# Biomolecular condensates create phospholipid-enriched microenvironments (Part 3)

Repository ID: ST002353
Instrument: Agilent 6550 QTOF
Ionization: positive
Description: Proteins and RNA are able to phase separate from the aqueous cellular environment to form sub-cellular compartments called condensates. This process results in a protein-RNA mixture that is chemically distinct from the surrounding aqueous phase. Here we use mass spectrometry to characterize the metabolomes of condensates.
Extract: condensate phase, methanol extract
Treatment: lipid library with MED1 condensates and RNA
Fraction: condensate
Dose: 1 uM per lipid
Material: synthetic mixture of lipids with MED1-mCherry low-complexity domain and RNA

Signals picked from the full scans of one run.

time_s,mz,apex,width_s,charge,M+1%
671,570.360,1.9e4,12,-,-
672,176.139,2.4e4,36,-,-
673,202.084,1.3e4,6,-,-
673,159.077,1.1e4,7,-,-
674,178.106,1.7e4,7,-,-
676,119.089,1.5e4,36,-,-
679,384.257,3.1e4,181,-,-
682,191.103,3.9e4,11,-,-
684,592.373,2.4e4,16,2,55
689,158.154,2.7e4,42,-,-
692,306.129,1.0e4,10,-,-
695,473.265,1.8e4,152,-,-
696,276.217,1.7e4,16,-,-
697,614.386,2.3e4,16,2,71
699,461.359,1.4e4,146,-,-
703,60.044,1.5e4,155,-,-
704,215.150,2.8e4,14,-,-
706,448.140,1.3e4,6,-,-
711,636.400,2.1e4,16,2,64
714,278.193,2.1e4,70,-,-
719,176.103,9.6e3,5,-,-
721,279.206,1.7e4,140,-,-
722,367.094,3.5e4,134,-,-
722,658.412,1.7e4,20,2,69
723,247.167,2.0e4,36,-,-
724,159.076,2.3e4,17,-,-
724,412.281,2.2e4,147,-,-
724,371.253,1.6e4,161,-,-
724,379.183,1.4e4,93,-,-
724,247.140,1.2e4,12,-,-
725,102.055,2.8e4,14,-,-
726,366.170,4.2e4,145,-,-
726,131.081,2.9e4,48,-,-
727,343.111,2.1e4,174,-,-
727,287.173,2.0e4,13,-,-
727,60.062,8.9e3,11,-,-
727,269.247,8.5e3,7,-,-
730,186.088,2.6e4,17,-,-
735,680.426,1.7e4,15,2,54
735,353.235,1.2e4,139,-,-
